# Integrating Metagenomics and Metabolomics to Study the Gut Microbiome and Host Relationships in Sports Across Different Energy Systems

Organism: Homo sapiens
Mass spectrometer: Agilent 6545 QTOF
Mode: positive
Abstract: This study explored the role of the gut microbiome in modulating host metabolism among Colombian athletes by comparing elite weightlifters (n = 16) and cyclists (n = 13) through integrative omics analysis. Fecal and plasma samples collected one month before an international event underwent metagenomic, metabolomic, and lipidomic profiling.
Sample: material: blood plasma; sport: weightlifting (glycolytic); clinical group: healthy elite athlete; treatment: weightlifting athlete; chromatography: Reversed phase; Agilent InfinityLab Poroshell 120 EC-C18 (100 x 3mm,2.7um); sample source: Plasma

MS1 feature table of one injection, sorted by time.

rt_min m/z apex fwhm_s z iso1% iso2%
15.65 799.634 1.8e3 8 - - -
15.65 748.579 1.7e3 24 - - -
15.65 851.577 1.3e3 8 - - -
15.65 573.449 1.3e3 8 - - -
15.67 928.479 5.2e3 58 1 73 -
15.67 123.117 2.9e3 51 - - -
15.67 825.524 2.3e3 8 - - -
15.67 517.388 1.8e3 11 - - -
15.67 931.494 1.7e3 19 - - -
15.67 934.518 1.6e3 89 - - -
15.67 628.375 1.5e3 8 - - -
15.67 850.609 1.2e3 6 - - -
15.68 753.567 2.9e3 8 - - -
15.68 720.591 2.3e3 4 - - -
15.68 533.383 2.0e3 14 - - -
15.68 748.603 1.8e3 17 - - -
15.68 888.507 1.8e3 8 - - -
15.68 177.112 1.8e3 17 - - -
15.68 475.377 1.6e3 8 - - -
15.68 914.527 1.3e3 26 - - -
15.70 456.312 2.8e3 4 - - -
15.70 535.473 2.6e3 13 - - -
15.70 550.630 2.2e3 64 - - -
15.70 826.572 2.1e3 7 - - -
15.70 896.539 1.3e3 7 - - -
15.72 730.586 3.5e3 8 - - -
15.72 82.938 1.6e3 8 - - -
15.72 721.564 1.6e3 9 - - -
15.72 520.437 1.6e3 11 - - -
15.72 837.671 1.5e3 11 - - -
15.72 864.496 1.4e3 7 - - -
15.73 804.657 1.9e3 7 - - -
15.73 944.454 1.8e3 42 - - -
15.75 848.617 1.6e3 8 - - -
15.77 430.383 7.4e3 33 - - -
15.77 541.448 1.7e3 5 - - -
15.77 722.559 1.5e3 10 - - -
15.77 691.537 1.4e3 6 - - -
15.78 95.086 3.5e3 20 - - -
15.78 163.148 2.7e3 24 - - -
15.78 802.587 2.1e3 11 - - -
15.78 628.511 1.7e3 18 - - -
15.80 821.623 4.4e3 47 - - -
15.80 733.610 4.1e3 89 - - -
15.80 675.510 1.6e3 8 - - -
15.80 829.679 1.3e3 8 - - -
15.82 451.379 7.2e3 4 1 34 -
15.82 367.358 6.8e3 4 - - -
15.82 405.373 6.7e3 7 - - -
15.82 291.232 6.4e3 4 - - -
15.82 718.622 2.0e3 10 - - -
15.82 149.133 2.0e3 15 - - -
15.82 81.070 1.9e3 13 - - -
15.83 814.687 8.1e3 179 - - -
15.83 379.285 5.4e3 5 - - -
15.83 821.589 3.4e3 11 - - -
15.83 791.613 2.0e3 5 - - -
15.83 818.513 1.9e3 10 - - -
15.83 700.572 1.6e3 13 - - -
15.83 849.655 1.6e3 14 - - -
15.83 524.371 1.2e3 9 - - -
15.85 223.170 2.0e3 10 - - -
15.87 839.635 4.3e3 123 - - -
15.87 212.201 3.7e3 7 - - -
15.87 114.091 3.7e3 15 - - -
15.87 170.154 3.2e3 8 - - -
15.87 111.117 3.0e3 11 - - -
15.87 128.107 2.9e3 10 - - -
15.87 133.101 2.2e3 26 - - -
15.87 340.388 1.8e3 9 - - -
15.87 543.403 1.7e3 6 - - -
15.88 577.387 3.0e3 8 - - -
15.88 720.555 2.9e3 69 - - -
15.88 135.117 2.7e3 25 - - -
15.88 848.649 2.6e3 78 - - -
15.88 855.583 2.3e3 22 - - -
15.88 751.579 1.7e3 7 - - -
15.90 779.540 6.2e3 5 - - -
15.90 823.525 5.7e3 29 - - -
15.90 356.190 5.3e3 4 - - -
15.90 391.357 4.4e3 8 - - -
15.90 789.672 3.8e3 41 1 58 -
15.90 822.600 3.8e3 11 - - -
15.90 97.101 3.5e3 26 - - -
15.90 728.564 3.2e3 39 - - -
15.90 441.298 3.2e3 14 - - -
15.90 776.524 2.9e3 7 1 79 -
15.90 842.597 2.5e3 6 - - -
15.90 540.438 2.3e3 6 - - -
15.90 505.424 2.2e3 8 - - -
15.90 549.452 2.1e3 11 - - -
15.90 872.553 2.1e3 40 - - -
15.90 779.601 2.1e3 7 - - -
15.90 755.605 1.8e3 9 - - -
15.90 485.400 1.7e3 6 - - -
15.90 817.649 1.7e3 9 - - -
15.92 814.571 5.6e3 11 1 68 -
15.92 822.624 5.3e3 6 - - -
15.92 315.163 5.1e3 4 - - -
15.92 109.101 4.4e3 31 - - -
15.92 836.668 3.5e3 4 - - -
15.92 565.406 3.4e3 11 1 55 -
15.92 397.217 2.9e3 4 - - -
15.92 69.070 2.8e3 31 - - -
15.92 754.592 2.8e3 8 - - -
15.92 139.112 2.4e3 35 - - -
15.92 755.580 2.3e3 29 - - -
15.92 739.571 2.3e3 41 - - -
15.92 851.572 2.3e3 5 - - -
15.92 739.546 2.2e3 14 - - -
15.92 840.587 2.2e3 4 - - -
15.92 779.572 1.9e3 14 - - -
15.92 535.399 1.9e3 11 - - -
15.92 826.577 1.9e3 13 - - -
15.92 864.498 1.7e3 20 - - -
15.93 360.324 6.8e3 9 - - -
15.93 303.305 4.3e3 8 - - -
15.93 240.233 3.9e3 8 - - -
15.93 282.280 3.5e3 10 - - -
15.93 226.217 3.1e3 10 - - -
15.93 142.123 3.1e3 7 - - -
15.93 822.484 2.6e3 9 - - -
15.93 429.405 2.5e3 10 - - -
15.93 156.139 2.4e3 8 - - -
15.93 203.143 2.3e3 7 - - -
15.93 794.513 2.1e3 8 - - -
15.93 293.175 2.0e3 30 - - -
15.93 85.102 1.9e3 26 - - -
15.93 878.481 1.5e3 7 - - -
15.93 304.333 1.5e3 8 - - -
15.93 584.483 1.4e3 8 - - -
15.95 184.170 3.8e3 8 - - -
15.95 254.250 3.4e3 11 - - -
15.95 198.186 3.0e3 9 - - -
15.95 268.264 2.8e3 10 - - -
15.95 635.480 1.8e3 6 - - -
15.95 899.493 1.7e3 32 - - -
15.97 519.405 5.1e3 11 - - -
15.97 501.393 2.0e3 9 - - -
15.98 540.500 7.5e3 5 1 48 -
15.98 253.253 4.3e3 5 - - -
15.98 738.544 2.3e3 46 - - -
15.98 776.607 1.9e3 15 - - -
15.98 478.330 1.9e3 7 - - -
15.98 125.096 1.3e3 6 - - -
16.00 557.457 5.1e3 7 - - -
16.00 299.259 4.7e3 4 - - -
16.00 263.238 3.8e3 24 - - -
16.00 757.678 1.7e3 23 - - -
16.00 854.624 1.5e3 10 - - -
16.01 678.510 1.9e3 12 - - -
16.01 829.683 1.8e3 8 - - -
16.01 876.683 1.6e3 7 - - -
16.03 612.557 5.6e3 5 - - -
16.03 800.670 2.7e3 142 - - -
16.03 888.519 1.7e3 6 - - -
16.05 700.523 5.5e3 5 - - -
16.05 862.503 2.4e3 84 1 65 -
16.05 537.414 1.5e3 7 - - -
16.05 888.486 1.4e3 10 - - -
16.06 185.078 4.1e3 116 - - -
16.06 758.221 2.1e3 6 - - -
16.06 838.684 1.9e3 12 - - -
16.08 838.632 8.1e3 132 - - -
16.08 284.295 6.2e3 4 - - -
16.08 433.368 5.0e3 8 - - -
16.08 614.599 3.7e3 6 1 63 -
16.08 597.510 3.4e3 9 1 38 -
16.08 415.358 2.7e3 5 - - -
16.08 838.506 1.8e3 7 - - -
16.08 496.417 1.6e3 7 - - -
16.08 922.473 1.5e3 12 - - -
16.08 992.745 1.4e3 13 - - -
16.10 752.560 6.9e3 73 1 69 -
16.10 773.624 5.3e3 177 - - -
16.10 799.667 4.1e3 179 - - -
16.10 822.599 3.9e3 25 1 67 -
16.10 551.468 2.6e3 7 - - -
16.10 698.658 2.4e3 14 - - -
16.10 617.474 2.3e3 5 - - -
16.10 517.388 2.2e3 19 - - -
16.10 850.607 2.0e3 35 - - -
16.10 823.468 1.8e3 6 - - -
16.10 765.523 1.6e3 14 - - -
16.10 184.111 1.6e3 5 - - -
16.10 849.656 1.4e3 10 - - -
16.11 523.437 7.0e3 5 - - -
16.11 491.372 6.5e3 7 - - -
16.11 803.543 6.4e3 5 - - -
16.11 835.663 6.2e3 35 - - -
16.11 753.588 5.9e3 6 - - -
16.11 802.579 4.9e3 10 - - -
16.11 579.499 4.9e3 11 1 34 -
16.11 740.558 4.6e3 18 - - -
16.11 740.524 4.4e3 45 - - -
16.11 656.495 4.1e3 5 - - -
16.11 447.347 3.9e3 12 - - -
16.11 842.603 3.6e3 7 - - -
16.11 844.624 3.4e3 11 1 52 -
16.11 743.538 3.2e3 8 - - -
16.11 505.426 2.9e3 8 - - -
16.11 1096.747 2.8e3 5 - - -
16.11 283.264 2.8e3 7 - - -
16.11 739.517 2.8e3 10 - - -
16.11 751.567 2.8e3 13 - - -
16.11 821.657 2.7e3 7 - - -
16.11 791.626 2.5e3 57 - - -
16.11 149.036 2.4e3 27 - - -
16.11 770.512 2.2e3 9 - - -
16.11 840.639 2.1e3 88 - - -
16.11 830.704 2.1e3 14 - - -
16.11 846.635 2.0e3 8 - - -
16.11 803.498 1.9e3 12 - - -
16.11 865.519 1.7e3 7 - - -
16.11 539.431 1.6e3 5 - - -
16.11 589.445 1.6e3 27 - - -
16.11 562.494 1.5e3 6 - - -
16.11 846.595 1.5e3 7 - - -
16.11 745.683 1.5e3 8 - - -
16.11 616.462 1.4e3 5 - - -
16.13 858.600 8.1e3 8 1 61 -
16.13 798.633 6.0e3 106 - - -
16.13 750.545 5.6e3 83 - - -
16.13 768.496 4.7e3 5 1 41 -
16.13 754.575 4.7e3 28 1 44 -
16.13 778.576 4.0e3 14 - - -
16.13 265.254 3.6e3 6 - - -
16.13 824.616 3.6e3 32 1 49 -
16.13 817.631 3.5e3 6 - - -
16.13 840.584 3.4e3 7 - - -
16.13 467.374 3.3e3 4 - - -
16.13 831.628 3.1e3 9 - - -
16.13 533.457 2.8e3 10 - - -
16.13 803.599 2.3e3 17 - - -
16.13 749.537 2.2e3 10 - - -
16.13 830.686 2.1e3 12 - - -
16.13 628.376 2.1e3 35 - - -
16.13 408.369 2.0e3 7 - - -
16.13 111.117 1.9e3 16 - - -
16.13 837.677 1.9e3 19 - - -
16.13 862.631 1.9e3 7 - - -
16.13 149.058 1.8e3 30 - - -
16.13 573.450 1.7e3 9 - - -
16.15 677.559 4.4e3 19 1 49 -
16.15 121.028 3.3e3 24 - - -
16.15 391.344 3.1e3 14 - - -
16.15 717.560 2.8e3 9 - - -
16.15 800.574 2.4e3 23 - - -
16.15 520.437 1.6e3 9 - - -
16.16 495.405 6.0e3 6 - - -
16.16 705.527 2.6e3 12 - - -
16.16 825.655 1.6e3 23 - - -
16.18 612.470 5.1e3 5 - - -
16.18 405.373 4.3e3 5 - - -
16.18 80.940 2.1e3 4 - - -
16.18 105.070 1.8e3 15 - - -
16.18 612.504 1.2e3 6 - - -
16.20 645.467 3.5e3 5 2 83 -
16.20 707.589 1.6e3 7 - - -
16.21 535.400 5.5e3 7 - - -
16.21 800.614 3.0e3 151 1 59 -
16.21 543.432 1.4e3 7 - - -
16.23 815.696 4.0e3 196 - - -
16.23 561.415 1.7e3 13 - - -
16.23 587.456 1.5e3 13 - - -
16.23 735.614 1.4e3 10 - - -
16.25 317.269 7.1e3 4 - - -
16.25 299.259 6.1e3 4 - - -
16.25 568.444 6.0e3 5 - - -
16.25 590.454 5.3e3 24 - - -
16.25 253.253 4.0e3 3 - - -
16.25 85.941 2.4e3 32 - - -
16.25 122.054 1.5e3 5 - - -
16.25 617.475 1.2e3 5 - - -
16.26 57.070 4.5e3 7 - - -
16.26 823.632 2.5e3 14 - - -
16.26 116.972 2.4e3 16 - - -
16.26 95.086 2.4e3 13 - - -
16.26 792.671 2.3e3 5 - - -
16.26 212.238 1.9e3 24 - - -
16.26 304.334 1.6e3 18 - - -
16.26 826.575 1.6e3 9 - - -
16.26 626.573 1.6e3 5 - - -
16.26 950.476 1.5e3 5 - - -
16.26 726.609 1.4e3 8 - - -
16.28 159.065 6.7e3 4 - - -
16.28 666.640 3.8e3 35 1 48 -
16.28 309.279 3.7e3 7 - - -
16.28 520.422 2.6e3 6 - - -
16.28 85.101 2.4e3 16 - - -
16.28 734.618 2.0e3 8 - - -
16.28 541.447 1.7e3 6 - - -
16.28 556.444 1.6e3 10 - - -
16.30 523.436 6.5e3 6 - - -
16.30 495.405 6.3e3 5 1 43 -
16.30 524.439 4.8e3 6 - - -
16.30 477.394 3.3e3 9 - - -
16.30 601.479 2.7e3 5 - - -
16.30 777.578 2.4e3 17 - - -
16.30 517.388 2.2e3 4 - - -
16.30 628.509 2.0e3 16 - - -
16.30 833.700 1.8e3 23 - - -
16.30 419.353 1.5e3 25 - - -
16.30 864.507 1.3e3 8 - - -
16.31 524.417 7.2e3 6 - - -
16.31 865.527 2.0e3 27 - - -
16.31 281.052 1.8e3 11 - - -
16.33 284.295 6.5e3 5 - - -
16.33 89.060 3.0e3 119 - - -
16.33 552.196 2.7e3 5 - - -
16.33 610.184 1.8e3 12 - - -
16.33 779.579 1.7e3 19 - - -
16.33 275.165 1.3e3 6 - - -
16.35 642.632 4.7e3 6 1 65 -
16.35 823.640 2.8e3 91 - - -
16.35 816.643 2.1e3 7 - - -
16.35 850.594 1.9e3 11 - - -
16.35 837.668 1.7e3 7 - - -
16.35 536.166 1.5e3 17 - - -
16.35 828.661 1.4e3 7 - - -
16.35 767.651 1.3e3 7 - - -
16.36 197.190 3.1e3 7 - - -
16.36 393.322 2.0e3 22 - - -
16.36 769.669 1.9e3 8 - - -
16.36 748.611 1.6e3 6 - - -
16.36 878.483 1.5e3 10 - - -
16.36 851.567 1.4e3 5 - - -
16.36 866.500 1.4e3 8 - - -
16.38 480.390 6.1e3 5 - - -
16.38 549.406 2.4e3 9 - - -
16.38 678.508 2.1e3 24 - - -
16.39 557.455 3.7e3 7 - - -
16.39 1096.796 3.5e3 5 1 55 -
16.39 720.588 2.7e3 72 - - -
16.39 298.380 2.2e3 55 - - -
16.39 748.575 2.1e3 15 - - -
16.39 727.626 1.7e3 16 - - -
16.39 846.638 1.7e3 11 - - -
16.39 770.509 1.6e3 10 - - -
16.39 540.445 1.4e3 13 - - -
16.41 828.607 4.7e3 12 - - -
16.41 742.620 3.2e3 24 - - -
16.41 372.294 2.3e3 9 - - -
16.43 105.070 2.2e3 9 - - -
16.43 304.334 1.6e3 14 - - -
16.44 436.365 5.8e3 4 - - -
16.44 850.252 4.7e3 12 1 66 63
16.44 1052.769 3.4e3 5 1 62 -
16.44 526.889 3.4e3 4 - - -
16.44 285.335 1.9e3 9 - - -
16.44 230.248 1.3e3 5 - - -
16.44 419.355 1.3e3 4 - - -
16.44 914.677 1.3e3 8 - - -
16.46 77.941 2.8e3 28 - - -
16.46 399.250 2.1e3 20 - - -
16.46 850.666 1.9e3 68 - - -
16.46 700.527 1.8e3 7 - - -
16.46 754.593 1.7e3 9 - - -
16.46 817.646 1.5e3 16 - - -
16.46 852.447 1.3e3 8 - - -
16.48 1008.742 4.2e3 4 - - -
16.48 504.875 3.3e3 4 - - -
16.48 549.452 2.0e3 25 - - -
16.48 391.342 1.4e3 12 - - -
16.49 523.437 7.4e3 7 1 39 -
16.49 319.300 2.9e3 6 - - -
16.49 591.431 2.6e3 52 - - -
16.49 912.992 2.1e3 15 - - -
16.49 690.563 2.1e3 22 - - -
16.49 712.557 2.0e3 4 - - -
16.49 631.483 1.9e3 23 - - -
16.49 755.573 1.6e3 8 - - -
16.49 795.690 1.4e3 9 - - -
16.51 495.405 7.9e3 4 - - -
16.51 452.396 3.7e3 11 - - -
16.51 610.504 2.9e3 8 - - -
16.51 576.472 2.6e3 14 - - -
16.51 545.419 2.1e3 7 - - -
16.51 859.604 2.0e3 47 - - -
16.51 435.368 1.9e3 6 - - -
16.51 705.526 1.9e3 17 - - -
16.51 848.614 1.8e3 13 - - -
16.51 543.430 1.7e3 7 - - -
16.51 775.636 1.5e3 9 - - -
16.53 267.269 7.2e3 4 - - -
16.53 615.460 7.1e3 6 - - -
16.53 517.388 5.1e3 5 - - -
16.53 441.299 4.8e3 5 - - -
16.53 964.716 4.6e3 5 - - -
16.53 767.540 4.4e3 12 - - -
16.53 814.573 3.9e3 22 - - -
16.53 97.101 3.1e3 6 - - -
16.53 816.628 3.1e3 24 1 61 -
16.53 589.444 3.0e3 33 - - -
16.53 95.086 3.0e3 9 - - -
16.53 121.028 3.0e3 25 - - -
16.53 392.339 3.0e3 4 - - -
16.53 447.346 2.8e3 16 - - -
16.53 457.351 2.7e3 7 - - -
16.53 618.478 2.4e3 5 - - -
